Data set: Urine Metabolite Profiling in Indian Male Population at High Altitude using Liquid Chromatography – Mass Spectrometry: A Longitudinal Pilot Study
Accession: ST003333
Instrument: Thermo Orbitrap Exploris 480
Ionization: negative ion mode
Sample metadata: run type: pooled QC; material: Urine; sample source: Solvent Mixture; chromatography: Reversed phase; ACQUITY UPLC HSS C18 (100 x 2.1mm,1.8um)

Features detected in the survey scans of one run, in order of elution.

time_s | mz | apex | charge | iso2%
331 | 179.071 | 1.4e7 | 1 | -
331 | 113.024 | 1.0e7 | - | -
331 | 673.179 | 8.6e6 | 1 | -
331 | 725.191 | 6.5e6 | - | -
331 | 269.066 | 6.1e6 | - | -
331 | 568.111 | 5.7e6 | - | -
331 | 222.040 | 5.6e6 | - | -
331 | 220.061 | 4.9e6 | - | -
331 | 619.212 | 4.5e6 | - | -
331 | 391.079 | 3.2e6 | - | -
331 | 399.092 | 3.2e6 | - | -
331 | 325.092 | 2.4e6 | - | -
331 | 601.121 | 2.2e6 | - | -
331 | 739.207 | 2.0e6 | - | -
332 | 157.050 | 1.7e7 | 1 | -
332 | 755.274 | 9.0e6 | 1 | -
332 | 727.207 | 8.5e6 | - | -
332 | 399.128 | 8.0e6 | - | -
332 | 379.159 | 6.7e6 | - | -
332 | 294.101 | 6.5e6 | - | -
332 | 715.243 | 5.3e6 | 1 | -
332 | 645.184 | 5.0e6 | 1 | -
332 | 113.061 | 4.6e6 | - | -
332 | 435.140 | 4.1e6 | - | -
332 | 559.111 | 4.0e6 | - | -
332 | 244.028 | 3.7e6 | - | -
332 | 359.097 | 3.6e6 | - | -
332 | 223.060 | 3.3e6 | - | -
332 | 327.071 | 3.1e6 | - | -
332 | 333.064 | 2.8e6 | - | -
332 | 731.239 | 2.8e6 | - | -
332 | 281.059 | 2.7e6 | - | -
332 | 285.170 | 2.7e6 | - | -
332 | 150.056 | 2.6e6 | - | -
332 | 771.269 | 2.5e6 | - | -
332 | 262.075 | 2.4e6 | - | -
332 | 584.106 | 1.9e6 | - | -
333 | 194.045 | 8.5e6 | - | -
333 | 339.071 | 8.2e6 | 1 | -
333 | 248.095 | 6.3e6 | - | -
333 | 612.173 | 6.2e6 | 1 | -
333 | 195.066 | 6.2e6 | - | -
333 | 230.996 | 6.2e6 | - | -
333 | 633.183 | 4.8e6 | - | -
333 | 575.106 | 4.5e6 | - | -
333 | 249.006 | 4.4e6 | - | -
333 | 695.180 | 2.8e6 | - | -
333 | 177.055 | 2.6e6 | - | -
333 | 285.145 | 2.6e6 | - | -
334 | 357.081 | 1.3e7 | 1 | -
334 | 403.196 | 7.4e6 | 1 | -
334 | 799.337 | 6.1e6 | - | -
334 | 202.054 | 5.6e6 | - | -
334 | 247.064 | 5.4e6 | - | -
334 | 127.076 | 4.4e6 | - | -
334 | 341.123 | 2.9e6 | - | -
334 | 226.390 | 2.9e6 | - | -
334 | 163.039 | 2.7e6 | - | -
334 | 222.080 | 2.5e6 | - | -
334 | 282.958 | 2.4e6 | - | -
334 | 607.204 | 2.0e6 | - | -
334 | 109.066 | 2.0e6 | - | -
334 | 621.147 | 1.9e6 | - | -
335 | 573.090 | 7.6e6 | - | -
335 | 326.087 | 7.1e6 | - | -
335 | 329.087 | 5.4e6 | - | -
335 | 563.142 | 5.1e6 | 1 | -
335 | 491.132 | 3.6e6 | 1 | -
335 | 428.991 | 3.4e6 | - | -
335 | 530.095 | 2.7e6 | - | -
335 | 553.122 | 2.6e6 | - | -
335 | 561.126 | 2.4e6 | - | -
335 | 292.129 | 2.3e6 | - | -
336 | 197.807 | 1.5e7 | - | -
336 | 123.045 | 1.1e7 | 1 | -
336 | 363.118 | 1.1e7 | - | -
336 | 607.168 | 9.7e6 | 1 | -
336 | 199.804 | 8.9e6 | - | -
336 | 134.061 | 8.3e6 | - | -
336 | 342.154 | 8.2e6 | 1 | -
336 | 204.001 | 6.3e6 | - | -
336 | 239.092 | 4.5e6 | - | -
336 | 535.180 | 3.4e6 | - | -
336 | 372.184 | 2.9e6 | 1 | -
336 | 515.078 | 2.7e6 | - | -
336 | 455.154 | 2.5e6 | - | -
336 | 407.010 | 2.2e6 | - | -
336 | 565.157 | 2.1e6 | - | -
336 | 579.137 | 2.1e6 | - | -
337 | 261.133 | 1.1e7 | 1 | -
337 | 647.199 | 9.4e6 | - | -
337 | 241.107 | 7.6e6 | 1 | -
337 | 202.995 | 5.6e6 | - | -
337 | 341.086 | 4.9e6 | - | -
337 | 605.153 | 4.1e6 | 1 | -
337 | 203.009 | 2.6e6 | - | -
337 | 256.975 | 2.5e6 | - | -
337 | 290.106 | 2.1e6 | - | -
338 | 401.107 | 1.6e7 | 1 | -
338 | 275.022 | 1.2e7 | 1 | -
